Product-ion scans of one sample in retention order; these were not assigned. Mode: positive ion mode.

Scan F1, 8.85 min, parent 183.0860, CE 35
strong (>30%): 141.853
medium (5-30%): 146.984 164.996

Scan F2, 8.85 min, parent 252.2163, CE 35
strong (>30%): 207.102
medium (5-30%): 211.139 233.894
weak (<5%): 140.003 151.091 182.046 196.080 224.094 234.757

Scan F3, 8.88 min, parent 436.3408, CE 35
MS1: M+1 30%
strong (>30%): 391.056
weak (<5%): 149.067

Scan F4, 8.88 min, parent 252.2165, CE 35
strong (>30%): 206.979
medium (5-30%): 210.919 234.067
weak (<5%): 151.037 175.963 195.954 222.284 224.177 235.031

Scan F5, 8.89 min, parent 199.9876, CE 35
strong (>30%): 159.889
medium (5-30%): 129.002 155.017 159.083 182.956
weak (<5%): 185.856

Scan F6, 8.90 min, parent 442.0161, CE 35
strong (>30%): 342.968 352.337 353.069 368.837 380.919 396.981 399.342 423.253 425.232
medium (5-30%): 150.075 315.316 395.276 395.928 415.901 418.174

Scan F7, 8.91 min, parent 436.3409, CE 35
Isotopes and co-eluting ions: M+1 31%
strong (>30%): 391.161
medium (5-30%): 390.452
weak (<5%): 279.111

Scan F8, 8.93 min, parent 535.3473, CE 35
strong (>30%): 281.160 519.380
medium (5-30%): 267.116
weak (<5%): 265.053 298.800 438.299 488.929 493.764 516.937

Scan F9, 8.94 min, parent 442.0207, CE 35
strong (>30%): 263.244 342.168 350.712 356.696 386.994 398.758 400.657 413.946
medium (5-30%): 268.317 367.960 379.424 386.107 405.250 419.186

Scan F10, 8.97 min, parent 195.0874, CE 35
strong (>30%): 138.033
medium (5-30%): 89.064 132.975 177.024
weak (<5%): 149.008 151.020 163.074 167.092

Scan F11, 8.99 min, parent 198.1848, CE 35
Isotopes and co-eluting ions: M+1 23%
strong (>30%): 68.954 82.923 92.958 95.062 96.918 107.056 120.967
medium (5-30%): 66.956 70.883 72.045 78.905 80.992 86.000 100.059 109.053 111.076 114.035 124.919 128.079 135.104 139.038 142.085 153.928 156.182 156.977 163.061 180.063 181.188

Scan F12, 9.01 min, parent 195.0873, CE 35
strong (>30%): 137.939
medium (5-30%): 88.961 133.037 176.970
weak (<5%): 151.091 162.981 167.003

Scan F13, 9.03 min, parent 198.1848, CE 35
strong (>30%): 68.991 81.036 82.961 93.007 94.916 96.982 100.057 106.991 111.021 114.043 121.008 128.105 180.109
medium (5-30%): 66.987 70.963 71.927 78.996 84.995 85.926 109.052 124.021 125.049 135.109 142.090 154.023 156.188 156.923 163.143

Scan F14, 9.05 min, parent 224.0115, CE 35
strong (>30%): 182.908 207.096
medium (5-30%): 178.055 200.761 208.024
weak (<5%): 153.154 164.925 179.890 195.167 196.192 205.215

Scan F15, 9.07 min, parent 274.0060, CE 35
strong (>30%): 96.084 148.957 163.113 175.066 195.208 203.050 217.201 227.224 232.164 232.965 256.204 257.179 265.205
medium (5-30%): 94.923 135.119 167.219 171.069 171.941 180.146 186.142 199.135 211.981 214.883 245.215 250.926 255.240 257.861 262.812

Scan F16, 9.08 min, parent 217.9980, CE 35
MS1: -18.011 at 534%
strong (>30%): 171.951 176.835 199.924 202.079
medium (5-30%): 173.040 173.972 174.965 190.042 194.917 201.258 203.198
weak (<5%): 127.165 131.016 139.986 147.924 189.154

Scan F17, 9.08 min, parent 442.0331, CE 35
strong (>30%): 368.056 382.768 392.937 395.731 400.709 424.009 427.250
medium (5-30%): 251.071 300.223 314.839 327.785 355.419 370.369 397.335 398.261 408.979 421.839

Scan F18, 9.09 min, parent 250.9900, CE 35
strong (>30%): 232.941
medium (5-30%): 116.906 175.094 235.938
weak (<5%): 115.966 133.124 136.043 174.011 180.180 190.990 192.964 195.075 204.962 206.881 209.941

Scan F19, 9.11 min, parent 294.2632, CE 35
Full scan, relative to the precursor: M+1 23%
strong (>30%): 248.966
weak (<5%): 172.894 252.971 276.063 276.966

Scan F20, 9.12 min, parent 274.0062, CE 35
strong (>30%): 215.032 227.937 232.984 255.915
medium (5-30%): 109.064 143.044 203.186 217.222 220.903 229.140 230.154 231.121 237.020 245.845 250.889 256.745
weak (<5%): 86.868 111.036 136.010 149.064 159.067 160.961 162.206 166.038 206.132 226.759 244.091 244.914

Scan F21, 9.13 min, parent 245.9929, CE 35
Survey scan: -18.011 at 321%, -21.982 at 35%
strong (>30%): 204.891
medium (5-30%): 186.937 189.044 200.014 217.032 218.044 227.115 228.032 229.003
weak (<5%): 110.000 133.177 178.182 201.846 203.075 216.025 237.211

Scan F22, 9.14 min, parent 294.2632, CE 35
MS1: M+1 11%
strong (>30%): 249.179
weak (<5%): 252.954 275.957

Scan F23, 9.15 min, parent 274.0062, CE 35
strong (>30%): 214.872 228.040 232.911
medium (5-30%): 163.082 165.000 230.128 231.949 245.852 255.262 256.246
weak (<5%): 85.041 112.065 130.164 149.185 161.063 178.150 180.176 189.197 202.051 206.895 215.987 226.198 256.911 266.077

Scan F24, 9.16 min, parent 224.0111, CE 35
strong (>30%): 182.928
medium (5-30%): 177.882 200.769 206.015 207.048 208.095
weak (<5%): 151.954 177.199 195.110

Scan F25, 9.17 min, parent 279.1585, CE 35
strong (>30%): 149.025 204.801 261.089
medium (5-30%): 161.039 166.887 219.815 232.893 235.967 237.180 237.907
weak (<5%): 200.983 221.051 223.011 234.988 243.281 251.281

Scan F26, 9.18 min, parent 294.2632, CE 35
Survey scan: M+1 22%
strong (>30%): 248.975
weak (<5%): 235.020 252.969 275.951

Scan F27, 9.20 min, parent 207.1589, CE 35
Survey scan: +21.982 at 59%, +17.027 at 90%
strong (>30%): 133.004 145.064 151.062 189.028
medium (5-30%): 88.998 128.993 131.094 165.996
weak (<5%): 82.949 113.011 119.012 147.119 147.994 149.082 160.971 163.120 165.041 176.001 177.060 179.169

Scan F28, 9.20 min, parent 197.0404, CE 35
strong (>30%): 105.004 150.907 179.106
medium (5-30%): 80.990 109.066 119.032 120.956 125.056 135.061 137.066 137.937 138.846 140.055 141.029 154.933 155.918 168.992 176.024 179.972 185.130
weak (<5%): 122.931 133.085 153.114 153.952 160.904 187.211

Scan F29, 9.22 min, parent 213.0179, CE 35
strong (>30%): 171.868 195.029
medium (5-30%): 88.002 126.880 131.110 135.148 149.011 153.014 154.029 155.026 169.026 170.960 177.188 181.060 183.037 184.915 189.858 201.172 204.137
weak (<5%): 98.980 107.069 136.976 138.991 147.023 156.065 169.991 180.211

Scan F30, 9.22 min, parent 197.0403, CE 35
strong (>30%): 104.917 150.985 179.083
medium (5-30%): 109.072 119.060 125.020 135.016 139.123 140.938 152.886 155.072 156.033 161.100 169.085 176.170
weak (<5%): 94.966 98.900 107.048 127.027 132.966 136.965 139.935 152.101 153.970 175.197

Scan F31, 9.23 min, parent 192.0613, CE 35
strong (>30%): 118.966 151.012 156.161 164.030 171.008 174.079
medium (5-30%): 95.958 122.950 124.848 146.011 147.984 150.121 156.992 168.906 171.816 176.924 179.920
weak (<5%): 57.965 118.030 121.050 127.942 133.992 135.064 144.157 145.007 146.829 175.104

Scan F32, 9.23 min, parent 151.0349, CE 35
strong (>30%): 109.884
weak (<5%): 127.877

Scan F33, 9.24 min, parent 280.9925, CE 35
strong (>30%): 237.172 240.057 245.293 263.085 265.125
medium (5-30%): 88.100 121.112 128.117 149.114 151.170 161.090 165.109 177.227 180.223 183.028 194.030 204.886 207.100 221.859 234.964 248.781 253.221 258.069 259.900 262.123 265.992 268.706 273.110

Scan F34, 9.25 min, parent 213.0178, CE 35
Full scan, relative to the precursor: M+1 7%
strong (>30%): 166.911 194.874
medium (5-30%): 149.060 153.061 155.135 166.196 169.084 172.004 183.021 184.219 185.124
weak (<5%): 125.091 127.130 140.923 143.056 154.148 181.204 193.131 204.213

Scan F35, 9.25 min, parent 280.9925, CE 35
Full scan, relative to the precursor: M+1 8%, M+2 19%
strong (>30%): 235.080 239.793 263.120 265.118
medium (5-30%): 140.075 163.209 165.072 174.970 179.212 186.968 199.043 203.091 225.206 237.107 249.203 253.227 268.201
weak (<5%): 182.987 195.024 197.043 207.027 208.769 209.890 217.032 223.077 256.742 262.095 279.168

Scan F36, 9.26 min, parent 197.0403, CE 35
strong (>30%): 104.869 150.872 155.919 179.029
medium (5-30%): 119.072 134.903 137.147 138.123 138.936 141.133 153.035 155.134 161.004 167.996 168.942 174.010 184.831 193.989
weak (<5%): 70.943 92.948 109.992 126.912 150.007 151.891 154.014 166.896 179.952 181.205

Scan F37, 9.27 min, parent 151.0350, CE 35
strong (>30%): 109.879
weak (<5%): 127.817

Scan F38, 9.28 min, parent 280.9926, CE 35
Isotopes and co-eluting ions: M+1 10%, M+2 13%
strong (>30%): 239.762
medium (5-30%): 235.064 237.043 263.178 264.895
weak (<5%): 164.971 205.002 225.063 227.148 245.275 253.036 254.322 257.233 257.859 276.305

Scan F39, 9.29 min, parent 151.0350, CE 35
strong (>30%): 109.862
weak (<5%): 127.841

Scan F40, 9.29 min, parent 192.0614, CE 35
strong (>30%): 163.951 171.015 173.913
medium (5-30%): 119.128 145.873 150.918 156.119 172.932 179.941 183.027
weak (<5%): 118.046 121.876 130.133 133.118 135.072 147.931 164.921 169.220 178.956

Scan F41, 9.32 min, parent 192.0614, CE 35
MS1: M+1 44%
strong (>30%): 119.001 146.111 148.068 150.955 156.142 170.978 173.983 177.188
medium (5-30%): 58.055 69.975 109.998 120.954 145.022 147.076 150.068 159.887 173.113 175.096 184.177
weak (<5%): 123.976

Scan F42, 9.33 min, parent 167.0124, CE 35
strong (>30%): 125.908
weak (<5%): 148.822

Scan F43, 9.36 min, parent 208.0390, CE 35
strong (>30%): 166.934
medium (5-30%): 131.101 138.101 150.995 161.944 163.916 179.887 184.884 187.012 190.007 195.893
weak (<5%): 145.901 179.009 189.092

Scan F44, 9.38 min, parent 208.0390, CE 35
strong (>30%): 166.915
medium (5-30%): 131.153 161.904 184.963 187.140 190.181 196.105
weak (<5%): 138.039 151.113 151.995 163.855

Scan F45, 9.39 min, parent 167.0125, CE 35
strong (>30%): 125.846

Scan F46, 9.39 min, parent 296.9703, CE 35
strong (>30%): 182.925
medium (5-30%): 200.928 251.204 255.836
weak (<5%): 268.781 279.144

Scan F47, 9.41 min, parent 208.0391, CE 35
strong (>30%): 167.016
medium (5-30%): 131.049 132.059 151.966 161.955 179.932 184.872 187.141 190.167
weak (<5%): 133.085 134.002 136.061 148.034 149.072 150.943 163.892 195.104

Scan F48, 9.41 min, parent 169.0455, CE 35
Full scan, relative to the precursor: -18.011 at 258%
strong (>30%): 127.929
medium (5-30%): 145.844

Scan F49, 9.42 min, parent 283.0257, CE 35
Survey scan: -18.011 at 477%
strong (>30%): 241.917
medium (5-30%): 237.027 259.752 265.281
weak (<5%): 180.079 247.247 254.943

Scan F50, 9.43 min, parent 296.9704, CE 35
strong (>30%): 182.933
medium (5-30%): 200.928 251.093
weak (<5%): 252.950 256.037 268.925 279.216

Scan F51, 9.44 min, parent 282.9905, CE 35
strong (>30%): 241.995
medium (5-30%): 94.986 237.078 238.897 255.055 259.748 265.237
weak (<5%): 134.952 180.206 236.275 254.314 262.743

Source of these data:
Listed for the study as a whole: Petroselinum crispum, blank sample
MS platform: LTQ-FT (Thermo Fisher Scientific)
Sample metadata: tissue: shoot; organism: Petroselinum crispum; treatment: greenhouse grown, 34S labeled
Study: LC-MS analysis of parsley
